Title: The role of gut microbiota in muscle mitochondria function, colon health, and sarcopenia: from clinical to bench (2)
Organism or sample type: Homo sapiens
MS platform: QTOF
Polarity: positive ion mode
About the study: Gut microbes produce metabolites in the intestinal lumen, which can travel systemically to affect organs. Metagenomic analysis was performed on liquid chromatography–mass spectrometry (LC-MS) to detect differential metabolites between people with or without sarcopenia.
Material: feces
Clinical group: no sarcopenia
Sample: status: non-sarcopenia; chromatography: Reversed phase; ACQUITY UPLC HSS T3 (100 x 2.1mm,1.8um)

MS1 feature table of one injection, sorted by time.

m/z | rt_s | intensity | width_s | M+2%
168.113 | 59 | 1.5e3 | 3 | -
118.086 | 59 | 1.5e3 | 5 | -
124.039 | 59 | 1.4e3 | 5 | -
104.070 | 59 | 8.2e2 | 3 | -
335.990 | 59 | 5.1e2 | 5 | -
91.481 | 59 | 4.9e2 | 10 | -
230.958 | 59 | 4.4e2 | 12 | -
165.103 | 59 | 4.4e2 | 3 | -
87.044 | 59 | 3.7e2 | 2 | -
182.082 | 59 | 3.5e2 | 6 | -
227.139 | 59 | 3.4e2 | 2 | -
209.129 | 59 | 3.2e2 | 4 | -
61.012 | 59 | 1.2e3 | 11 | -
135.092 | 59 | 1.0e3 | 4 | -
209.964 | 59 | 9.8e2 | 11 | -
98.497 | 59 | 7.3e2 | 12 | -
150.951 | 59 | 6.3e2 | 9 | -
125.071 | 59 | 5.0e2 | 3 | -
182.117 | 59 | 4.9e2 | 4 | -
62.019 | 59 | 4.6e2 | 7 | -
201.159 | 59 | 4.4e2 | 2 | -
148.971 | 59 | 3.2e2 | 6 | -
329.988 | 60 | 1.5e3 | 7 | -
153.103 | 60 | 6.0e2 | 4 | -
367.953 | 60 | 4.7e2 | 11 | -
78.014 | 60 | 4.5e2 | 9 | -
287.977 | 60 | 3.3e2 | 7 | -
223.021 | 60 | 3.3e2 | 4 | -
144.988 | 60 | 1.6e3 | 7 | -
81.045 | 60 | 8.0e2 | 3 | -
55.054 | 60 | 4.9e2 | 4 | -
255.964 | 60 | 3.7e2 | 5 | -
102.092 | 60 | 3.5e2 | 2 | -
130.050 | 60 | 3.5e2 | 4 | -
270.976 | 61 | 8.8e2 | 8 | -
138.000 | 61 | 7.9e2 | 13 | -
65.994 | 61 | 6.9e2 | 10 | -
141.102 | 61 | 4.9e2 | 4 | -
249.980 | 61 | 4.8e2 | 7 | -
98.470 | 61 | 3.7e2 | 6 | -
106.980 | 61 | 3.4e2 | 5 | -
108.081 | 61 | 1.6e3 | 4 | -
105.982 | 61 | 1.6e3 | 8 | -
117.055 | 61 | 1.3e3 | 3 | -
130.097 | 61 | 1.2e3 | 4 | -
123.092 | 61 | 7.1e2 | 6 | -
260.196 | 61 | 6.2e2 | 11 | -
150.092 | 61 | 4.5e2 | 4 | -
85.029 | 61 | 4.1e2 | 4 | -
183.113 | 61 | 3.6e2 | 5 | -
72.938 | 61 | 3.3e2 | 3 | -
69.070 | 61 | 3.0e2 | 3 | -
292.951 | 61 | 2.7e2 | 4 | -
203.139 | 62 | 1.3e3 | 3 | -
118.061 | 62 | 9.8e2 | 3 | -
134.921 | 62 | 3.2e2 | 3 | -
274.968 | 62 | 3.1e2 | 4 | -
275.187 | 62 | 6.7e2 | 4 | -
144.113 | 62 | 3.6e2 | 2 | -
290.135 | 63 | 3.8e2 | 4 | -
196.957 | 63 | 3.6e2 | 10 | -
272.975 | 63 | 2.8e2 | 7 | -
137.107 | 64 | 1.5e3 | 4 | -
99.092 | 64 | 7.6e2 | 3 | -
163.061 | 64 | 6.5e2 | 2 | -
172.109 | 64 | 5.7e2 | 2 | -
167.117 | 64 | 4.9e2 | 6 | -
127.087 | 64 | 1.5e3 | 6 | -
206.118 | 64 | 7.2e2 | 3 | -
187.181 | 65 | 1.3e3 | 3 | -
112.087 | 65 | 5.8e2 | 7 | -
72.045 | 65 | 4.5e2 | 4 | -
204.102 | 65 | 4.2e2 | 4 | -
205.118 | 65 | 3.8e2 | 2 | -
95.061 | 65 | 1.4e3 | 6 | -
189.159 | 65 | 4.2e2 | 2 | -
96.045 | 66 | 1.1e3 | 4 | -
179.964 | 66 | 9.2e2 | 4 | -
159.113 | 66 | 5.7e2 | 4 | -
104.053 | 67 | 1.6e3 | 2 | -
175.108 | 67 | 1.4e3 | 3 | -
92.050 | 67 | 1.2e3 | 3 | -
157.134 | 67 | 8.9e2 | 4 | -
118.086 | 67 | 8.8e2 | 5 | -
186.087 | 67 | 8.1e2 | 6 | -
102.055 | 67 | 7.3e2 | 5 | -
266.096 | 67 | 6.5e2 | 2 | -
97.076 | 67 | 4.7e2 | 5 | -
246.145 | 67 | 4.5e2 | 2 | -
129.103 | 67 | 3.2e2 | 3 | -
168.065 | 67 | 1.6e3 | 2 | -
136.062 | 67 | 1.5e3 | 2 | -
123.044 | 67 | 1.4e3 | 3 | -
268.118 | 67 | 1.3e3 | 3 | -
254.139 | 67 | 1.2e3 | 3 | -
245.150 | 67 | 1.1e3 | 3 | -
80.050 | 67 | 1.1e3 | 3 | -
152.056 | 67 | 1.0e3 | 2 | -
256.118 | 67 | 9.9e2 | 4 | -
309.180 | 67 | 9.3e2 | 2 | -
154.087 | 67 | 8.8e2 | 4 | -
269.151 | 67 | 8.8e2 | 3 | -
155.082 | 67 | 8.6e2 | 5 | -
254.101 | 67 | 8.6e2 | 3 | -
224.092 | 67 | 8.5e2 | 2 | -
241.155 | 67 | 6.5e2 | 4 | -
238.109 | 67 | 6.4e2 | 3 | -
78.035 | 67 | 6.2e2 | 2 | -
217.119 | 67 | 6.1e2 | 3 | -
284.149 | 67 | 5.9e2 | 5 | -
262.129 | 67 | 5.9e2 | 2 | -
195.116 | 67 | 5.9e2 | 2 | -
227.139 | 67 | 5.8e2 | 6 | -
56.050 | 67 | 5.5e2 | 2 | -
159.028 | 67 | 5.4e2 | 2 | -
242.103 | 67 | 5.4e2 | 3 | -
170.082 | 67 | 5.2e2 | 3 | -
202.144 | 67 | 5.0e2 | 12 | -
147.044 | 67 | 4.5e2 | 2 | -
198.113 | 67 | 4.2e2 | 2 | -
214.109 | 67 | 4.1e2 | 3 | -
255.136 | 67 | 4.0e2 | 2 | -
194.081 | 67 | 3.8e2 | 4 | -
267.135 | 67 | 3.6e2 | 2 | -
439.119 | 67 | 3.3e2 | 2 | -
187.108 | 67 | 3.1e2 | 2 | -
272.123 | 68 | 1.3e3 | 3 | -
231.145 | 68 | 1.2e3 | 4 | -
260.124 | 68 | 1.1e3 | 6 | -
282.124 | 68 | 9.8e2 | 3 | -
251.113 | 68 | 9.2e2 | 2 | -
290.134 | 68 | 8.7e2 | 3 | -
423.147 | 68 | 7.4e2 | 2 | -
201.124 | 68 | 7.2e2 | 4 | -
212.093 | 68 | 7.0e2 | 4 | -
91.055 | 68 | 6.9e2 | 2 | -
250.165 | 68 | 6.4e2 | 2 | -
172.098 | 68 | 6.2e2 | 3 | -
116.071 | 68 | 5.8e2 | 6 | -
299.160 | 68 | 5.5e2 | 4 | -
119.050 | 68 | 5.1e2 | 3 | -
160.109 | 68 | 4.9e2 | 4 | -
128.070 | 68 | 4.9e2 | 9 | -
274.139 | 68 | 4.8e2 | 4 | -
348.175 | 68 | 4.8e2 | 4 | -
227.109 | 68 | 4.8e2 | 2 | -
199.108 | 68 | 4.6e2 | 2 | -
125.107 | 68 | 4.5e2 | 3 | -
232.153 | 68 | 3.1e2 | 2 | -
89.108 | 68 | 3.0e2 | 3 | -
186.123 | 68 | 1.3e3 | 4 | -
233.150 | 68 | 1.2e3 | 4 | -
166.124 | 68 | 1.1e3 | 6 | -
126.066 | 68 | 7.0e2 | 4 | -
212.053 | 68 | 5.6e2 | 2 | -
86.061 | 68 | 5.4e2 | 6 | -
204.088 | 68 | 4.6e2 | 2 | -
95.049 | 68 | 4.3e2 | 2 | -
251.008 | 68 | 4.2e2 | 2 | -
228.123 | 68 | 3.9e2 | 5 | -
190.071 | 68 | 3.5e2 | 2 | -
113.034 | 69 | 1.2e3 | 2 | -
146.165 | 69 | 1.1e3 | 6 | -
84.045 | 69 | 9.8e2 | 16 | -
130.050 | 69 | 8.3e2 | 4 | -
288.193 | 69 | 7.4e2 | 5 | -
200.102 | 69 | 7.3e2 | 3 | -
110.035 | 69 | 5.2e2 | 2 | -
158.166 | 69 | 4.5e2 | 18 | -
218.083 | 69 | 4.1e2 | 2 | -
148.061 | 69 | 1.5e3 | 5 | -
247.129 | 69 | 8.8e2 | 6 | -
126.022 | 69 | 6.7e2 | 35 | -
304.149 | 69 | 3.1e2 | 2 | -
146.081 | 70 | 1.3e3 | 3 | -
205.021 | 70 | 1.2e3 | 5 | -
244.202 | 70 | 3.2e2 | 4 | -
164.107 | 70 | 1.2e3 | 6 | -
261.144 | 70 | 7.4e2 | 6 | -
229.119 | 70 | 7.2e2 | 6 | -
370.096 | 70 | 5.0e2 | 7 | -
124.055 | 70 | 4.7e2 | 2 | -
237.087 | 70 | 3.7e2 | 2 | -
253.164 | 70 | 3.3e2 | 3 | -
129.139 | 70 | 2.6e2 | 3 | -
77.039 | 71 | 6.7e2 | 5 | -
392.003 | 71 | 5.9e2 | 5 | -
144.102 | 71 | 1.0e3 | 8 | -
239.139 | 71 | 6.3e2 | 10 | -
173.079 | 71 | 5.2e2 | 3 | -
237.123 | 71 | 4.6e2 | 8 | -
253.120 | 71 | 4.0e2 | 11 | -
301.145 | 72 | 1.1e3 | 3 | -
214.093 | 72 | 7.9e2 | 3 | -
376.028 | 72 | 6.6e2 | 6 | -
248.063 | 72 | 5.9e2 | 6 | -
286.136 | 72 | 4.7e2 | 8 | -
246.042 | 72 | 4.5e2 | 5 | -
305.055 | 72 | 1.0e3 | 4 | -
198.160 | 72 | 8.8e2 | 7 | -
308.083 | 72 | 6.9e2 | 6 | -
176.066 | 72 | 6.7e2 | 3 | -
103.123 | 72 | 6.2e2 | 4 | -
233.044 | 72 | 5.9e2 | 4 | -
150.091 | 72 | 5.0e2 | 16 | -
292.102 | 73 | 6.3e2 | 4 | -
241.121 | 73 | 3.6e2 | 8 | -
191.103 | 73 | 1.5e3 | 6 | -
230.113 | 73 | 1.4e3 | 7 | -
140.071 | 73 | 8.8e2 | 5 | -
221.093 | 73 | 7.1e2 | 6 | -
236.149 | 73 | 5.8e2 | 3 | -
151.042 | 73 | 5.2e2 | 3 | -
213.124 | 73 | 4.9e2 | 10 | -
151.123 | 73 | 4.0e2 | 6 | -
238.107 | 73 | 3.6e2 | 15 | -
186.055 | 74 | 4.7e2 | 3 | -
173.024 | 74 | 3.7e2 | 2 | -
167.023 | 74 | 3.1e2 | 3 | -
133.032 | 74 | 1.1e3 | 5 | -
244.129 | 74 | 9.6e2 | 5 | -
195.120 | 74 | 9.2e2 | 7 | -
107.073 | 74 | 6.1e2 | 7 | -
216.159 | 74 | 5.1e2 | 6 | -
221.027 | 74 | 4.8e2 | 5 | -
234.994 | 74 | 4.7e2 | 3 | -
192.103 | 74 | 4.6e2 | 22 | -
108.080 | 74 | 3.4e2 | 2 | -
203.139 | 75 | 1.6e3 | 8 | -
235.991 | 75 | 1.1e3 | 3 | -
87.044 | 75 | 6.3e2 | 7 | -
202.033 | 75 | 6.2e2 | 3 | -
113.994 | 75 | 5.7e2 | 3 | -
318.164 | 75 | 4.3e2 | 9 | -
149.046 | 75 | 4.2e2 | 2 | -
205.050 | 75 | 3.9e2 | 5 | -
266.139 | 75 | 2.8e2 | 4 | -
156.980 | 75 | 1.4e3 | 4 | -
252.123 | 75 | 7.0e2 | 15 | -
132.085 | 75 | 5.5e2 | 2 | -
160.108 | 75 | 4.8e2 | 5 | -
231.966 | 75 | 4.2e2 | 4 | -
346.197 | 75 | 4.0e2 | 3 | -
91.015 | 75 | 3.9e2 | 8 | -
234.112 | 76 | 8.9e2 | 4 | -
274.107 | 76 | 7.7e2 | 6 | -
110.975 | 76 | 4.7e2 | 2 | -
163.123 | 76 | 4.6e2 | 6 | -
175.108 | 76 | 4.6e2 | 5 | -
331.233 | 76 | 2.8e2 | 6 | -
222.112 | 76 | 1.5e3 | 7 | -
217.155 | 76 | 1.1e3 | 5 | -
101.060 | 76 | 9.2e2 | 8 | -
210.133 | 76 | 6.4e2 | 7 | -
303.164 | 76 | 2.4e2 | 2 | -
267.057 | 77 | 5.7e2 | 3 | -
108.044 | 77 | 5.5e2 | 6 | -
107.049 | 77 | 5.1e2 | 6 | -
251.074 | 77 | 4.7e2 | 2 | -
223.112 | 77 | 4.0e2 | 6 | -
85.029 | 77 | 3.0e2 | 4 | -
292.139 | 77 | 3.0e2 | 4 | -
173.066 | 77 | 1.1e3 | 3 | -
185.997 | 77 | 9.9e2 | 4 | -
201.102 | 77 | 6.3e2 | 7 | -
159.029 | 77 | 4.6e2 | 3 | -
106.065 | 77 | 4.3e2 | 4 | -
150.981 | 77 | 4.2e2 | 2 | -
427.229 | 77 | 4.1e2 | 3 | -
192.017 | 77 | 4.0e2 | 2 | -
288.154 | 77 | 3.8e2 | 5 | -
51.477 | 77 | 3.8e2 | 6 | -
410.178 | 77 | 3.0e2 | 2 | -
243.134 | 77 | 2.6e2 | 2 | -
113.035 | 78 | 1.0e3 | 4 | -
559.149 | 78 | 5.0e2 | 2 | -
82.015 | 78 | 4.8e2 | 5 | -
117.055 | 78 | 4.3e2 | 3 | -
81.033 | 78 | 4.1e2 | 6 | -
214.119 | 78 | 3.5e2 | 10 | -
204.008 | 78 | 3.5e2 | 3 | -
256.166 | 78 | 7.6e2 | 5 | -
110.035 | 78 | 4.6e2 | 3 | -
334.978 | 78 | 3.2e2 | 7 | -
74.061 | 79 | 1.0e3 | 4 | -
231.083 | 79 | 8.9e2 | 11 | -
138.092 | 79 | 4.4e2 | 8 | -
208.134 | 79 | 4.1e2 | 13 | -
176.128 | 79 | 4.0e2 | 6 | -
85.077 | 79 | 3.3e2 | 3 | -
327.049 | 79 | 3.2e2 | 2 | -
68.995 | 79 | 3.1e2 | 6 | -
151.048 | 79 | 8.1e2 | 4 | -
168.102 | 79 | 5.3e2 | 14 | -
322.054 | 79 | 4.5e2 | 3 | -
156.114 | 79 | 4.1e2 | 5 | -
167.079 | 79 | 3.4e2 | 5 | -
306.081 | 80 | 9.7e2 | 4 | -
270.133 | 80 | 8.7e2 | 10 | -
144.066 | 80 | 6.6e2 | 5 | -
204.102 | 80 | 5.8e2 | 7 | -
312.144 | 80 | 4.5e2 | 7 | -
212.092 | 80 | 5.7e2 | 8 | -
135.030 | 80 | 4.8e2 | 3 | -
125.071 | 80 | 4.5e2 | 5 | -
182.118 | 80 | 4.5e2 | 6 | -
100.944 | 80 | 2.8e2 | 8 | -
128.951 | 81 | 3.0e2 | 4 | -
112.063 | 81 | 1.3e3 | 6 | -
273.144 | 81 | 5.3e2 | 4 | -
241.120 | 81 | 4.3e2 | 4 | -
222.086 | 81 | 4.0e2 | 3 | -
158.937 | 81 | 2.9e2 | 3 | -
160.097 | 82 | 6.2e2 | 3 | -
157.097 | 82 | 4.8e2 | 4 | -
242.112 | 82 | 3.6e2 | 4 | -
189.992 | 82 | 2.7e2 | 5 | -
194.962 | 82 | 2.7e2 | 3 | -
141.040 | 82 | 9.8e2 | 55 | -
254.139 | 82 | 5.2e2 | 13 | -
159.077 | 82 | 4.3e2 | 14 | -
258.992 | 82 | 3.5e2 | 17 | -
252.084 | 83 | 1.1e3 | 5 | -
227.148 | 83 | 6.3e2 | 6 | -
265.155 | 83 | 4.9e2 | 9 | -
223.108 | 83 | 2.6e2 | 6 | -
198.094 | 84 | 1.2e3 | 9 | -
157.974 | 84 | 8.6e2 | 77 | -
158.082 | 84 | 3.6e2 | 2 | -
114.091 | 84 | 2.8e2 | 3 | -
194.081 | 85 | 1.4e3 | 6 | -
123.055 | 85 | 1.1e3 | 4 | -
126.066 | 85 | 8.2e2 | 5 | -
148.076 | 85 | 7.0e2 | 5 | -
272.123 | 85 | 5.5e2 | 5 | -
229.120 | 85 | 4.3e2 | 6 | -
300.153 | 85 | 4.2e2 | 11 | -
61.527 | 85 | 3.8e2 | 26 | -
181.026 | 85 | 3.6e2 | 4 | -
141.066 | 85 | 7.8e2 | 23 | -
296.030 | 85 | 5.6e2 | 6 | -
86.061 | 85 | 5.5e2 | 9 | -
187.153 | 85 | 5.5e2 | 10 | -
298.128 | 85 | 3.1e2 | 3 | -
182.092 | 86 | 5.1e2 | 3 | -
139.050 | 86 | 3.3e2 | 8 | -
206.080 | 86 | 3.3e2 | 3 | -
118.086 | 86 | 3.2e2 | 6 | -
187.180 | 86 | 3.1e2 | 3 | -
310.085 | 86 | 2.4e2 | 2 | -
253.093 | 86 | 6.9e2 | 5 | -
208.096 | 86 | 5.6e2 | 37 | -
266.138 | 86 | 5.0e2 | 11 | -
218.117 | 86 | 3.7e2 | 5 | -
188.176 | 86 | 3.5e2 | 4 | -
136.062 | 86 | 2.5e2 | 8 | -
119.035 | 87 | 5.8e2 | 7 | -
94.041 | 87 | 5.0e2 | 13 | -
127.050 | 87 | 4.9e2 | 4 | -
160.108 | 87 | 4.6e2 | 6 | -
354.154 | 87 | 4.0e2 | 4 | -
302.160 | 87 | 3.0e2 | 4 | -
210.076 | 87 | 8.7e2 | 6 | -
505.178 | 87 | 4.3e2 | 2 | -
159.113 | 87 | 3.5e2 | 6 | -
168.064 | 87 | 3.1e2 | 2 | -
111.044 | 88 | 1.3e3 | 10 | -
110.035 | 88 | 1.0e3 | 8 | -
159.029 | 88 | 8.8e2 | 5 | -
527.160 | 88 | 8.7e2 | 3 | -
129.012 | 88 | 4.9e2 | 12 | -
130.050 | 88 | 3.9e2 | 13 | -
141.005 | 88 | 3.5e2 | 23 | -
351.060 | 88 | 3.2e2 | 3 | -
175.107 | 88 | 1.3e3 | 6 | -
185.128 | 89 | 3.2e2 | 3 | -
225.124 | 89 | 3.0e2 | 4 | -
228.123 | 89 | 7.0e2 | 7 | -
140.081 | 89 | 6.6e2 | 6 | -
227.930 | 89 | 2.6e2 | 4 | -
182.067 | 90 | 1.6e3 | 5 | -
239.138 | 90 | 6.6e2 | 10 | -
150.077 | 90 | 5.8e2 | 5 | -
95.061 | 90 | 5.3e2 | 10 | -
91.015 | 90 | 4.3e2 | 66 | -
112.087 | 90 | 5.0e2 | 7 | -
142.954 | 90 | 3.8e2 | 22 | -
290.086 | 91 | 1.6e3 | 5 | -
135.030 | 91 | 1.4e3 | 6 | -
306.060 | 91 | 7.4e2 | 4 | -
173.079 | 91 | 4.0e2 | 4 | -
198.062 | 91 | 3.7e2 | 3 | -
87.925 | 91 | 3.4e2 | 21 | -
330.166 | 91 | 3.4e2 | 5 | -
155.081 | 91 | 2.9e2 | 3 | -
166.096 | 91 | 4.8e2 | 10 | -
78.968 | 91 | 4.0e2 | 5 | -
352.140 | 91 | 3.1e2 | 6 | -
258.145 | 92 | 1.5e3 | 10 | -
184.046 | 92 | 2.9e2 | 3 | -
